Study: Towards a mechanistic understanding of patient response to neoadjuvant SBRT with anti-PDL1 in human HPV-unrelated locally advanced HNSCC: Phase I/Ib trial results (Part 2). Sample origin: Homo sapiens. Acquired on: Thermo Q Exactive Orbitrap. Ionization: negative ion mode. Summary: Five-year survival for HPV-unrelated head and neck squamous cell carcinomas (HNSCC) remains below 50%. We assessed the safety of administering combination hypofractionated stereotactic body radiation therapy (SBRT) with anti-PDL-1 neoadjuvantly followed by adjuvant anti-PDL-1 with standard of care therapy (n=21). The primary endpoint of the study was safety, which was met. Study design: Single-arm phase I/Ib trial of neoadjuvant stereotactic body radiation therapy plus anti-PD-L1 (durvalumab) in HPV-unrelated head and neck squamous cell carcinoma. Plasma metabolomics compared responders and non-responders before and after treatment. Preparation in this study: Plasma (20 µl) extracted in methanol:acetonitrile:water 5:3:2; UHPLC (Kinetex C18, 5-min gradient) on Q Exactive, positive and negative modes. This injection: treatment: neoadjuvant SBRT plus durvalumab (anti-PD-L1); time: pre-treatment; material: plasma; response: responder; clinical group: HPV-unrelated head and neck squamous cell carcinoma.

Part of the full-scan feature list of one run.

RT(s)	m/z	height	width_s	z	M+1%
36	191.237	6.3e5	3	-	-
36	194.926	6.2e5	2	-	-
36	390.036	4.9e5	4	-	-
36	406.991	3.3e5	3	-	-
36	91.029	3.1e5	5	-	-
36	96.959	1.0e7	3	-	-
37	112.936	1.5e6	3	-	-
37	154.997	1.5e6	3	-	-
37	518.959	9.1e5	2	-	-
37	73.028	6.9e5	2	-	-
37	230.030	6.2e5	2	-	-
37	217.976	5.8e5	3	-	-
37	98.954	4.8e5	3	-	-
37	191.296	3.9e5	3	-	-
37	190.743	3.5e5	2	-	-
37	191.019	1.7e9	3	1	7
37	111.007	6.2e7	3	1	5
37	87.007	2.4e7	2	1	3
37	173.008	2.4e7	3	1	6
37	129.018	1.3e7	3	1	6
37	288.987	1.1e7	2	1	8
37	613.020	1.0e7	1	1	25
37	147.029	6.9e6	3	1	4
37	85.028	5.5e6	3	1	4
37	597.042	3.2e6	1	1	35
37	84.020	2.9e6	2	1	3
37	95.005	2.9e6	2	-	-
37	246.977	2.6e6	2	-	-
37	405.016	2.4e6	1	-	-
37	209.993	1.8e6	1	-	-
37	205.035	1.5e6	2	-	-
37	128.010	1.5e6	2	-	-
37	170.960	1.5e6	2	-	-
37	230.982	1.4e6	2	-	-
37	202.948	1.1e6	5	-	-
37	142.965	1.1e6	2	-	-
37	133.013	1.1e6	2	-	-
37	228.966	1.1e6	1	-	-
37	207.014	1.0e6	2	-	-
37	383.047	9.4e5	2	-	-
37	130.997	9.4e5	3	-	-
37	126.987	8.6e5	2	-	-
37	101.023	8.2e5	3	-	-
37	190.800	7.6e5	2	-	-
37	216.478	4.9e5	3	-	-
37	294.939	4.3e5	5	-	-
37	164.011	3.7e5	1	-	-
37	145.013	3.2e5	2	-	-
37	116.948	2.4e5	5	-	-
37	115.002	2.3e5	2	-	-
37	274.972	7.6e6	2	1	8
37	420.993	4.5e6	2	-	-
37	184.976	3.4e6	2	-	-
37	168.998	2.9e6	2	-	-
37	273.010	2.7e6	2	-	-
37	258.994	1.8e6	1	-	-
37	154.982	8.7e5	2	-	-
37	244.998	8.1e5	1	-	-
37	202.987	5.3e5	1	-	-
37	405.028	9.2e6	1	-	-
37	96.968	6.8e6	2	-	-
37	134.893	1.7e6	1	-	-
37	146.045	1.3e6	2	-	-
37	310.969	6.5e5	3	-	-
37	136.890	4.3e5	1	-	-
38	270.960	7.1e6	1	-	-
38	213.001	6.5e6	1	-	-
38	248.978	5.6e6	1	-	-
38	328.919	3.3e6	1	-	-
38	272.957	2.2e6	1	-	-
38	330.916	2.0e6	1	-	-
38	280.989	1.5e6	3	-	-
38	386.877	1.4e6	1	-	-
38	388.874	1.3e6	1	-	-
38	154.927	1.2e6	1	-	-
38	162.838	8.7e5	1	-	-
38	160.841	8.0e5	1	-	-
38	259.007	7.4e5	1	-	-
38	169.011	6.2e5	1	-	-
38	446.833	5.4e5	1	-	-
38	196.842	5.4e5	1	-	-
38	135.029	5.4e5	2	-	-
38	273.022	3.5e5	1	-	-
38	195.050	3.4e5	1	-	-
38	288.778	4.0e6	2	-	-
38	326.759	3.3e6	1	-	-
38	328.756	2.7e6	1	-	-
38	290.775	1.1e6	2	-	-
38	165.836	6.6e5	1	-	-
38	163.839	6.2e5	1	-	-
38	234.868	3.1e5	1	-	-
38	92.926	5.4e7	1	-	-
38	94.924	3.7e7	1	-	-
38	268.801	1.4e7	2	-	-
38	270.798	8.8e6	1	-	-
38	266.804	8.2e6	1	-	-
38	96.921	6.4e6	1	-	-
38	150.885	5.5e6	2	-	-
38	152.882	5.4e6	2	-	-
38	210.842	4.0e6	1	-	-
38	208.845	3.1e6	1	-	-
38	272.795	2.7e6	1	-	-
38	278.830	2.6e6	1	-	-
38	175.024	2.5e6	2	1	8
38	276.832	2.1e6	1	-	-
38	154.880	1.9e6	1	-	-
38	212.839	1.8e6	1	-	-
38	280.827	1.2e6	1	-	-
38	336.788	6.6e5	1	-	-
38	350.804	4.6e5	1	-	-
39	80.915	1.4e7	2	-	-
39	146.982	1.3e7	1	-	-
39	78.917	1.3e7	2	-	-
39	145.049	6.0e6	2	-	-
39	201.037	5.9e6	1	-	-
39	148.979	4.3e6	1	-	-
39	104.952	4.0e6	2	-	-
39	292.845	1.7e6	2	-	-
39	138.874	1.7e6	1	-	-
39	136.876	1.5e6	1	-	-
39	300.877	1.4e6	1	-	-
39	302.874	1.3e6	1	-	-
39	290.848	1.2e6	1	-	-
39	218.873	1.0e6	2	-	-
39	220.870	1.0e6	2	-	-
39	288.858	1.0e6	1	-	-
39	316.890	1.0e6	1	-	-
39	286.861	9.9e5	1	-	-
39	314.893	9.5e5	1	-	-
39	242.918	9.1e5	2	-	-
39	294.842	8.1e5	1	-	-
39	232.889	7.5e5	1	-	-
39	160.914	7.3e5	2	-	-
39	228.902	6.5e5	1	-	-
39	234.886	6.5e5	2	-	-
39	162.911	5.6e5	1	-	-
39	174.930	5.5e5	1	-	-
39	382.880	4.7e5	1	-	-
39	230.899	4.4e5	1	-	-
39	384.877	4.1e5	1	-	-
39	176.927	3.2e5	1	-	-
39	370.861	2.6e5	1	-	-
39	89.023	7.0e7	2	1	3
39	116.971	1.4e7	2	1	2
39	102.955	1.2e7	2	-	-
39	171.026	5.5e6	2	1	5
39	157.011	4.5e6	1	-	-
39	128.034	1.5e6	1	-	-
39	266.963	1.5e6	2	-	-
39	324.921	1.2e6	1	-	-
39	338.937	9.4e5	1	-	-
39	198.975	9.1e5	2	-	-
39	252.947	8.8e5	2	-	-
39	203.020	8.1e5	1	-	-
39	184.959	8.0e5	2	-	-
39	326.918	7.2e5	1	-	-
39	256.934	6.8e5	1	-	-
39	406.924	6.5e5	1	-	-
39	244.915	6.2e5	2	-	-
39	310.906	6.2e5	1	-	-
39	260.980	5.6e5	1	-	-
39	312.903	5.3e5	1	-	-
39	340.934	5.2e5	1	-	-
39	420.940	4.8e5	1	-	-
39	320.935	4.4e5	2	-	-
39	392.909	4.4e5	1	-	-
39	258.931	4.2e5	2	-	-
39	239.015	3.8e5	3	-	-
39	106.040	3.6e5	4	-	-
39	296.890	3.2e5	1	-	-
39	145.998	3.2e5	1	-	-
39	238.931	3.1e5	1	-	-
39	235.019	2.8e5	1	-	-
39	133.049	2.8e5	2	-	-
39	205.017	2.6e5	1	-	-
39	186.956	2.6e5	1	-	-
39	282.958	2.3e5	1	-	-
39	176.009	2.2e5	1	-	-
39	215.032	2.3e7	1	1	6
39	87.007	6.6e6	1	1	3
39	145.061	5.8e6	2	1	5
39	269.088	3.2e6	1	1	9
39	348.966	1.7e6	1	-	-
39	124.006	1.6e6	2	-	-
39	88.039	1.3e6	2	-	-
39	280.978	1.3e6	2	-	-
39	362.982	1.2e6	1	-	-
39	334.950	1.0e6	2	-	-
39	430.969	9.8e5	2	-	-
39	74.023	8.9e5	2	-	-
39	118.050	8.3e5	2	-	-
39	213.049	7.3e5	2	-	-
39	156.027	6.6e5	2	-	-
39	416.953	6.5e5	2	-	-
39	170.042	6.3e5	2	-	-
39	444.985	6.1e5	1	-	-
39	213.016	5.9e5	1	-	-
39	258.982	5.2e5	1	-	-
39	350.963	5.1e5	1	-	-
39	104.034	4.9e5	2	-	-
39	253.030	4.8e5	1	-	-
39	512.972	4.7e5	1	-	-
39	335.034	4.7e5	1	-	-
39	321.018	4.4e5	1	-	-
39	186.037	4.2e5	2	-	-
39	498.956	4.2e5	1	-	-
39	282.975	4.1e5	1	-	-
39	200.053	3.6e5	2	-	-
39	364.978	3.4e5	1	-	-
39	402.938	3.3e5	2	-	-
39	526.987	3.1e5	1	-	-
39	336.947	3.1e5	1	-	-
39	131.081	2.8e5	2	-	-
39	377.007	2.7e5	2	-	-
39	142.011	2.5e5	1	-	-
39	254.944	2.4e5	1	-	-
39	484.941	2.3e5	1	-	-
40	141.016	3.7e7	6	1	4
40	179.055	1.8e7	2	1	6
40	167.020	1.5e7	1	1	6
40	225.061	4.7e6	2	1	7
40	291.007	4.5e6	2	-	-
40	305.023	3.9e6	2	1	8
40	223.019	3.8e6	2	1	7
40	103.039	3.7e6	2	-	-
40	373.010	3.6e6	2	1	9
40	101.023	3.4e6	2	-	-
40	209.004	3.1e6	2	1	6
40	119.034	3.1e6	2	-	-
40	161.044	3.1e6	2	-	-
40	113.023	3.0e6	2	-	-
40	71.012	2.7e6	2	-	-
40	143.034	2.3e6	2	-	-
40	387.026	2.2e6	2	1	9
40	239.077	2.0e6	2	1	7
40	455.013	1.7e6	2	1	14
40	194.988	1.5e6	2	-	-
40	469.029	9.9e5	2	1	10
40	295.004	9.4e5	3	-	-
40	131.034	8.6e5	2	-	-
40	359.119	7.6e5	1	-	-
40	177.039	6.9e5	2	-	-
40	321.080	5.9e5	2	-	-
40	551.032	4.7e5	2	-	-
40	307.065	4.6e5	2	-	-
40	185.042	3.5e5	2	-	-
40	109.039	3.0e5	2	-	-
40	580.959	2.8e5	1	-	-
40	594.975	2.4e5	1	-	-
40	127.995	2.4e5	3	-	-
40	384.974	2.3e5	2	-	-
40	523.001	1.0e6	2	-	-
40	537.016	9.8e5	2	1	14
40	426.982	8.0e5	2	-	-
40	508.985	6.6e5	2	-	-
40	154.061	6.6e5	2	-	-
40	605.004	4.8e5	2	-	-
40	619.020	4.6e5	1	-	-
40	115.050	4.1e5	3	-	-
40	494.969	3.4e5	2	-	-
40	576.973	2.5e5	1	-	-
40	114.055	2.7e6	1	-	-
40	196.058	6.4e5	1	-	-
40	182.042	5.7e5	1	-	-
41	792.826	2.7e6	1	1	17
41	312.823	9.5e5	6	-	-
41	197.031	9.5e5	1	-	-
41	223.082	8.3e5	1	-	-
41	209.066	6.4e5	1	-	-
41	486.865	6.4e5	1	-	-
41	866.738	4.7e5	2	1	17
41	383.156	3.5e5	1	-	-
41	672.717	3.3e5	1	-	-
41	197.042	2.5e5	1	-	-
41	400.865	2.5e5	1	-	-
41	163.060	2.4e5	1	-	-
41	126.904	4.6e8	1	-	-
41	440.860	4.6e7	1	1	11
41	568.772	4.1e7	1	1	12
41	203.092	3.0e7	1	1	10
41	680.750	1.5e7	1	1	15
41	694.765	1.4e7	2	1	15
41	398.849	1.2e7	1	1	8
41	526.761	1.1e7	1	1	8
41	312.948	6.0e6	1	1	9
41	458.871	5.2e6	1	1	11
41	276.799	4.1e6	2	-	-
41	224.061	3.8e6	1	2	20
41	586.783	3.8e6	1	1	13
41	129.054	3.7e6	1	1	6
41	116.070	3.5e6	1	1	4
41	130.086	2.6e6	1	-	-
41	117.054	2.4e6	1	1	6
41	180.066	2.1e6	1	1	8
41	115.039	1.9e6	1	-	-
41	212.002	1.9e6	1	-	-
41	612.762	1.7e6	1	-	-
41	716.747	1.7e6	2	1	11
41	188.985	1.6e6	1	-	-
41	83.049	1.5e6	1	-	-
41	702.732	1.3e6	2	1	14
41	271.080	1.3e6	1	1	12
41	285.095	1.2e6	1	-	-
41	173.986	1.0e6	1	-	-
41	670.721	1.0e6	1	-	-
41	798.751	9.7e5	2	1	16
41	198.074	9.7e5	1	-	-
41	112.050	9.3e5	1	-	-
41	634.744	9.3e5	1	-	-
41	762.753	9.0e5	2	1	16
41	748.737	8.8e5	2	-	-
41	194.891	8.2e5	2	-	-
41	770.719	7.6e5	2	1	15
41	776.769	7.3e5	2	1	20
41	208.907	6.7e5	2	-	-
41	238.077	6.5e5	1	-	-
41	184.058	6.2e5	1	-	-
41	121.028	5.1e5	2	-	-
41	462.841	4.9e5	2	-	-
41	263.103	4.7e5	1	-	-
41	131.070	4.5e5	1	-	-
41	243.062	4.2e5	1	-	-
41	481.886	3.7e5	1	-	-
41	590.754	3.5e5	1	-	-
41	212.090	3.3e5	2	-	-
41	135.030	3.2e5	1	-	-
41	197.067	3.1e5	1	-	-
41	232.059	3.0e5	2	-	-
41	172.990	3.0e5	1	-	-
41	99.007	2.7e5	3	-	-
41	181.049	2.6e5	1	-	-
41	188.001	2.5e5	1	-	-
41	650.775	2.5e5	1	-	-
41	199.058	2.4e5	1	-	-
41	148.042	2.3e5	2	-	-
41	636.760	2.3e5	2	-	-
41	472.886	2.4e6	1	1	11
41	784.735	9.9e5	2	1	19
41	164.071	8.1e5	2	-	-
41	100.932	3.3e5	3	-	-
41	852.722	2.8e5	2	-	-
41	880.753	2.7e5	2	-	-
43	455.013	1.5e6	4	-	-
43	292.011	3.3e5	4	-	-
43	358.995	3.1e6	4	1	7
43	276.992	3.1e6	5	1	6
43	344.979	2.1e6	5	-	-
43	440.998	1.8e6	4	1	10
43	426.982	1.3e6	4	1	11
43	523.001	1.2e6	4	1	13
43	508.985	1.1e6	4	-	-
43	537.016	9.0e5	4	-	-
43	469.029	8.0e5	3	-	-
43	590.988	7.0e5	3	1	16
43	605.004	6.5e5	3	1	16
43	672.992	4.6e5	3	1	19
43	619.020	4.6e5	3	1	17
43	658.976	4.1e5	4	1	18
43	687.007	4.0e5	3	1	18
43	551.032	3.4e5	3	1	20
43	701.023	2.5e5	3	1	16
44	576.973	5.5e5	4	1	14
44	494.969	7.7e5	4	1	11
44	562.957	3.5e5	4	-	-
44	644.960	3.4e5	3	1	18
45	112.984	1.2e7	9	-	-
45	262.976	1.9e6	5	1	5
45	330.963	1.2e6	5	1	5
45	412.966	8.8e5	4	-	-
45	480.954	5.5e5	4	1	9
45	398.951	4.7e5	4	1	9
45	466.938	2.6e5	3	-	-
45	630.945	2.4e5	3	-	-
45	548.941	2.2e5	4	1	12
46	248.960	1.1e6	5	1	5
46	180.972	9.7e5	5	1	4
46	316.948	5.7e5	4	1	6
46	384.973	2.4e5	5	-	-
46	316.984	3.3e5	3	1	7
46	331.000	2.2e5	4	-	-
47	203.092	7.9e6	2	1	10
47	271.080	7.3e5	2	1	10
47	83.049	5.3e5	2	-	-
47	302.969	4.1e5	3	1	7
47	288.953	3.6e5	3	-	-
47	220.965	3.0e5	3	-	-
47	187.097	2.6e5	2	1	8
47	370.957	2.4e5	4	-	-
47	234.982	2.4e5	8	-	-
47	368.940	2.4e5	3	1	9
47	181.008	2.2e5	5	-	-
47	113.021	2.2e5	3	-	-
47	84.989	9.9e5	7	-	-
47	99.005	9.2e5	4	1	2
47	152.977	6.5e5	4	-	-
47	286.937	5.7e5	3	1	4
47	166.993	4.6e5	4	1	4
47	354.925	3.4e5	2	-	-
47	300.953	3.3e5	3	1	5
48	218.949	1.1e6	3	1	3
